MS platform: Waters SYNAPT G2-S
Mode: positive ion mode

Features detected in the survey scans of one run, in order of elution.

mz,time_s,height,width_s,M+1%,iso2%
204.125,722,3.8e2,75,-,-
272.154,722,2.5e2,51,-,-
399.247,722,2.1e2,28,-,-
215.089,726,7.2e2,255,-,-
177.113,726,5.1e2,199,-,-
647.365,726,4.1e2,20,-,-
297.242,726,3.8e2,67,-,-
333.150,726,3.1e2,95,-,-
639.378,726,2.9e2,52,-,-
130.159,726,2.6e2,80,-,-
742.867,726,1.9e2,23,-,-
241.178,726,1.8e2,83,-,-
255.117,730,4.8e2,20,-,-
666.820,730,4.7e2,83,-,-
764.372,730,3.5e2,28,-,-
399.179,730,3.3e2,16,-,-
831.681,730,2.9e2,147,-,-
614.892,730,2.7e2,23,-,-
179.118,730,2.6e2,71,-,-
172.152,730,2.5e2,28,-,-
522.597,730,1.4e2,23,-,-
467.204,733,1.1e3,20,-,-
220.113,733,3.6e2,36,-,-
155.154,733,3.0e2,72,-,-
180.101,733,2.6e2,67,-,-
504.848,733,2.4e2,47,-,-
302.078,733,2.2e2,47,-,-
153.066,733,2.0e2,95,-,-
740.754,733,1.7e2,39,-,-
260.896,738,2.8e2,36,-,-
184.112,738,2.8e2,32,-,-
273.130,738,2.4e2,23,-,-
259.095,738,2.3e2,39,-,-
435.166,738,2.2e2,47,-,-
256.263,738,1.9e2,32,-,-
261.131,741,1.1e3,235,-,-
259.115,741,4.1e2,195,-,-
150.128,741,4.0e2,31,-,-
421.146,741,3.2e2,83,-,-
265.141,741,2.4e2,28,-,-
255.059,741,1.7e2,39,-,-
350.268,741,1.6e2,28,-,-
239.089,746,5.4e2,123,-,-
611.184,746,4.8e2,36,-,-
201.110,746,4.5e2,36,-,-
457.269,746,4.4e2,36,-,-
329.193,746,3.9e2,128,-,-
393.296,746,3.0e2,28,-,-
289.067,746,2.8e2,51,-,-
787.586,746,2.8e2,32,-,-
199.096,746,2.7e2,52,-,-
258.276,746,2.5e2,36,-,-
250.178,746,2.3e2,36,-,-
631.114,746,2.2e2,36,-,-
771.615,746,1.6e2,20,-,-
663.447,749,8.2e2,15,-,-
130.065,749,5.0e2,59,-,-
181.108,749,2.4e2,60,-,-
180.067,749,2.4e2,28,-,-
279.193,749,2.2e2,28,-,-
255.158,749,2.0e2,24,-,-
110.071,754,8.1e2,139,-,-
191.104,754,2.3e2,44,-,-
308.206,754,2.3e2,60,-,-
138.103,758,1.1e3,144,-,-
371.163,758,7.6e2,39,-,-
779.149,758,5.9e2,28,-,-
255.121,758,5.0e2,59,-,-
387.138,758,4.5e2,44,-,-
181.114,758,3.0e2,23,-,-
188.129,758,2.1e2,52,-,-
845.699,758,2.1e2,15,-,-
174.102,758,2.1e2,56,-,-
362.148,758,2.0e2,23,-,-
758.220,761,6.5e2,28,-,-
780.149,761,5.9e2,15,70,-
165.102,761,4.1e2,203,-,-
293.171,761,2.7e2,31,-,-
289.070,761,2.5e2,60,-,-
206.141,761,2.3e2,35,-,-
443.204,761,1.9e2,20,-,-
182.189,761,1.9e2,31,-,-
153.113,766,4.1e2,95,-,-
727.502,766,4.0e2,20,-,-
182.129,766,3.6e2,44,-,-
132.080,766,3.0e2,28,-,-
368.424,766,2.9e2,56,-,-
213.144,766,2.9e2,23,-,-
128.082,766,2.2e2,35,-,-
339.159,769,7.1e2,28,-,-
220.110,769,4.1e2,47,-,-
138.091,769,3.2e2,131,-,-
204.112,769,2.5e2,44,-,-
175.097,769,2.0e2,41,-,-
207.096,769,2.0e2,31,-,-
398.240,769,1.9e2,16,-,-
245.114,769,1.9e2,28,-,-
141.984,769,1.8e2,41,-,-
126.067,769,1.8e2,28,-,-
122.096,774,1.3e3,235,-,-
371.159,774,4.5e2,31,-,-
355.132,774,4.1e2,16,-,-
705.506,774,2.6e2,31,-,-
229.105,774,2.6e2,47,-,-
209.139,774,2.3e2,36,-,-
262.179,774,1.7e2,21,-,-
136.112,777,7.6e2,231,-,-
231.125,777,3.6e2,44,-,-
188.118,777,2.5e2,23,-,-
192.139,777,2.3e2,60,-,-
283.224,777,1.9e2,62,-,-
389.249,777,1.9e2,23,-,-
201.109,782,4.0e2,43,-,-
133.076,782,3.2e2,31,-,-
118.065,782,3.0e2,31,-,-
366.140,782,2.8e2,56,-,-
465.171,782,2.7e2,20,-,-
259.914,785,7.0e2,20,-,-
107.060,785,5.2e2,43,-,-
229.068,785,4.3e2,23,-,-
153.103,785,3.7e2,83,-,-
166.110,785,3.5e2,36,-,-
817.663,785,3.1e2,24,-,-
274.172,785,2.9e2,20,-,-
343.173,785,2.7e2,75,-,-
111.068,785,2.2e2,59,-,-
232.169,785,1.9e2,28,-,-
123.941,789,8.6e2,32,-,-
447.902,789,8.0e2,15,-,-
163.098,789,7.8e2,56,-,-
385.290,789,7.1e2,15,-,-
258.280,789,5.4e2,36,-,-
218.920,789,5.4e2,28,-,-
139.123,789,4.8e2,51,-,-
287.145,789,4.1e2,16,-,-
359.200,789,2.5e2,48,-,-
302.166,789,2.0e2,20,-,-
232.896,793,1.6e3,28,-,-
640.820,793,9.4e2,12,-,-
478.836,793,8.9e2,12,-,-
656.794,793,8.4e2,12,-,-
384.844,793,7.5e2,12,-,-
112.896,793,7.3e2,15,-,-
124.923,793,7.2e2,12,-,-
354.285,793,7.1e2,28,-,-
234.894,793,7.1e2,12,-,-
139.915,793,6.6e2,15,-,-
178.123,793,6.3e2,15,-,-
438.855,793,5.3e2,20,-,-
244.925,793,5.1e2,15,-,-
175.133,793,4.9e2,59,-,-
355.284,793,4.5e2,36,-,-
506.840,793,3.7e2,15,-,-
421.232,793,3.1e2,67,-,-
426.827,793,2.3e2,23,-,-
203.129,793,2.2e2,43,-,-
400.818,793,2.1e2,48,-,-
189.114,797,7.4e2,17,-,-
133.064,805,1.3e3,20,-,-
213.889,810,9.4e2,20,-,-
138.959,810,5.9e2,28,-,-
116.975,813,1.5e3,24,-,-
111.968,817,1.3e3,33,-,-
115.979,817,4.7e2,28,-,-
220.113,817,4.2e2,28,-,-
160.964,822,8.7e2,20,-,-
135.992,822,7.7e2,36,-,-
276.884,822,7.6e2,40,-,-
145.930,825,8.5e2,28,-,-
124.956,825,8.2e2,44,-,-
258.886,825,6.9e2,24,-,-
218.868,825,5.8e2,28,-,-
357.840,825,4.7e2,24,-,-
262.857,830,1.6e3,24,-,-
172.977,830,1.5e3,31,-,-
307.860,830,1.2e3,44,-,-
101.940,830,1.1e3,31,-,-
201.887,830,1.1e3,31,-,-
213.922,830,1.0e3,16,-,-
275.887,830,9.5e2,28,-,-
279.864,830,9.4e2,28,-,-
247.893,830,8.2e2,36,-,-
303.882,830,8.1e2,16,-,-
269.912,830,8.0e2,32,-,-
411.755,830,7.3e2,20,-,-
114.959,830,6.3e2,36,-,-
219.897,830,6.0e2,28,-,-
102.013,830,5.8e2,44,-,-
392.815,830,5.5e2,23,-,-
210.937,830,5.3e2,24,-,-
322.889,830,4.8e2,40,-,-
149.907,830,4.8e2,28,-,-
192.949,833,1.6e3,47,-,-
196.912,833,1.2e3,48,-,-
193.917,833,1.1e3,20,-,-
197.909,833,5.8e2,24,-,-
192.930,833,4.3e2,23,-,-
243.900,833,4.2e2,15,-,-
238.933,833,2.9e2,39,-,-
246.863,833,2.8e2,11,-,-
